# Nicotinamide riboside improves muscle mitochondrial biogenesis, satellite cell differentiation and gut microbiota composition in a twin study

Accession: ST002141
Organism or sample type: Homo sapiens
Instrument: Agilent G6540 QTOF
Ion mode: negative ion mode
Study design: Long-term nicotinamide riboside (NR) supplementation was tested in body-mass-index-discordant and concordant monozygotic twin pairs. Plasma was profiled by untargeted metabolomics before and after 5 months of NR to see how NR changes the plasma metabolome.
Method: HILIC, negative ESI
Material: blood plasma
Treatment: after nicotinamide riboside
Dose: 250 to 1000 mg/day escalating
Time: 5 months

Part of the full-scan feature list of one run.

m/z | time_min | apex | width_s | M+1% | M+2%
823.009 | 1.03 | 9.8e2 | 15 | 62 | -
192.990 | 1.03 | 9.4e2 | 15 | - | -
534.992 | 1.03 | 9.4e2 | 13 | - | -
865.011 | 1.03 | 9.4e2 | 25 | - | -
771.012 | 1.03 | 9.3e2 | 18 | - | -
785.003 | 1.03 | 9.1e2 | 16 | - | -
212.991 | 1.03 | 9.1e2 | 7 | - | -
783.003 | 1.03 | 9.0e2 | 4 | - | -
248.996 | 1.03 | 9.0e2 | 7 | - | -
132.868 | 1.03 | 9.0e2 | 4 | - | -
827.011 | 1.03 | 8.9e2 | 28 | - | -
330.995 | 1.03 | 8.8e2 | 7 | - | -
905.008 | 1.03 | 8.7e2 | 19 | - | -
834.996 | 1.03 | 8.6e2 | 10 | - | -
168.990 | 1.03 | 8.5e2 | 7 | - | -
983.005 | 1.03 | 8.5e2 | 20 | - | -
885.008 | 1.03 | 8.3e2 | 35 | - | -
907.012 | 1.03 | 8.2e2 | 9 | - | -
134.865 | 1.03 | 8.1e2 | 4 | - | -
753.008 | 1.03 | 8.0e2 | 11 | - | -
170.988 | 1.03 | 8.0e2 | 4 | - | -
845.008 | 1.03 | 8.0e2 | 19 | - | -
235.001 | 1.03 | 8.0e2 | 8 | - | -
939.012 | 1.03 | 8.0e2 | 26 | - | -
893.006 | 1.03 | 7.9e2 | 7 | - | -
464.999 | 1.04 | 1.2e3 | 21 | - | -
547.001 | 1.04 | 1.2e3 | 18 | - | -
320.997 | 1.04 | 1.2e3 | 16 | - | -
304.997 | 1.04 | 1.2e3 | 7 | - | -
677.002 | 1.04 | 1.2e3 | 15 | - | -
705.005 | 1.04 | 1.2e3 | 15 | - | -
463.000 | 1.04 | 1.2e3 | 7 | - | -
380.995 | 1.04 | 1.2e3 | 12 | - | -
613.003 | 1.04 | 1.1e3 | 47 | - | -
316.995 | 1.04 | 1.1e3 | 5 | - | -
611.004 | 1.04 | 1.1e3 | 14 | - | -
262.992 | 1.04 | 1.1e3 | 13 | - | -
212.979 | 1.04 | 1.1e3 | 7 | - | -
424.989 | 1.04 | 1.1e3 | 4 | - | -
476.993 | 1.04 | 1.0e3 | 19 | - | -
625.000 | 1.04 | 9.9e2 | 25 | - | -
242.989 | 1.04 | 9.8e2 | 4 | - | -
212.997 | 1.04 | 9.5e2 | 7 | - | -
863.008 | 1.04 | 9.5e2 | 34 | - | -
176.998 | 1.04 | 9.3e2 | 10 | - | -
328.994 | 1.04 | 9.0e2 | 10 | - | -
728.997 | 1.04 | 8.9e2 | 10 | - | -
236.979 | 1.04 | 8.7e2 | 20 | - | -
813.007 | 1.04 | 8.3e2 | 40 | - | -
94.995 | 1.04 | 7.9e2 | 5 | - | -
296.996 | 1.05 | 1.2e3 | 20 | - | -
617.000 | 1.05 | 1.2e3 | 21 | - | -
512.999 | 1.05 | 1.1e3 | 44 | - | -
310.993 | 1.05 | 1.1e3 | 9 | - | -
254.989 | 1.05 | 1.1e3 | 14 | - | -
252.990 | 1.05 | 1.1e3 | 6 | - | -
741.007 | 1.05 | 1.1e3 | 8 | - | -
288.995 | 1.05 | 9.8e2 | 13 | - | -
312.993 | 1.05 | 9.0e2 | 10 | - | -
955.021 | 1.05 | 8.9e2 | 5 | - | -
1033.992 | 1.05 | 8.5e2 | 18 | - | -
511.003 | 1.07 | 1.1e3 | 8 | - | -
629.004 | 1.07 | 1.1e3 | 29 | - | -
460.999 | 1.07 | 1.0e3 | 6 | - | -
855.008 | 1.07 | 7.9e2 | 42 | - | -
550.997 | 1.08 | 1.0e3 | 13 | - | -
783.008 | 1.08 | 9.2e2 | 6 | - | -
208.984 | 1.08 | 9.1e2 | 11 | - | -
609.002 | 1.08 | 8.7e2 | 15 | - | -
867.007 | 1.08 | 8.5e2 | 21 | - | -
652.994 | 1.08 | 8.3e2 | 16 | - | -
566.997 | 1.09 | 1.1e3 | 6 | - | -
304.991 | 1.09 | 9.6e2 | 9 | - | -
278.990 | 1.09 | 8.6e2 | 13 | - | -
767.002 | 1.09 | 8.2e2 | 51 | - | -
472.996 | 1.10 | 1.2e3 | 7 | - | -
514.996 | 1.10 | 1.0e3 | 4 | - | -
578.996 | 1.10 | 9.1e2 | 2 | - | -
831.008 | 1.10 | 8.0e2 | 14 | - | -
691.001 | 1.10 | 8.0e2 | 9 | - | -
739.004 | 1.10 | 7.9e2 | 20 | - | -
582.992 | 1.11 | 1.1e3 | 5 | - | -
619.000 | 1.11 | 1.1e3 | 22 | - | -
590.997 | 1.12 | 8.2e2 | 9 | - | -
693.008 | 1.13 | 9.6e2 | 13 | - | -
606.998 | 1.14 | 1.0e3 | 23 | - | -
669.002 | 1.14 | 9.7e2 | 9 | - | -
857.006 | 1.14 | 9.5e2 | 34 | - | -
415.000 | 1.14 | 9.3e2 | 6 | - | -
694.999 | 1.14 | 9.1e2 | 4 | - | -
636.347 | 1.15 | 1.2e3 | 3 | - | -
490.998 | 1.15 | 9.2e2 | 4 | - | -
558.332 | 1.15 | 7.9e2 | 2 | - | -
492.997 | 1.16 | 8.7e2 | 21 | - | -
681.008 | 1.16 | 8.1e2 | 7 | 55 | -
634.333 | 1.17 | 1.0e3 | 4 | - | -
524.335 | 1.17 | 1.0e3 | 3 | - | -
342.988 | 1.17 | 9.6e2 | 4 | - | -
627.004 | 1.17 | 9.0e2 | 9 | - | -
815.006 | 1.17 | 8.8e2 | 28 | - | -
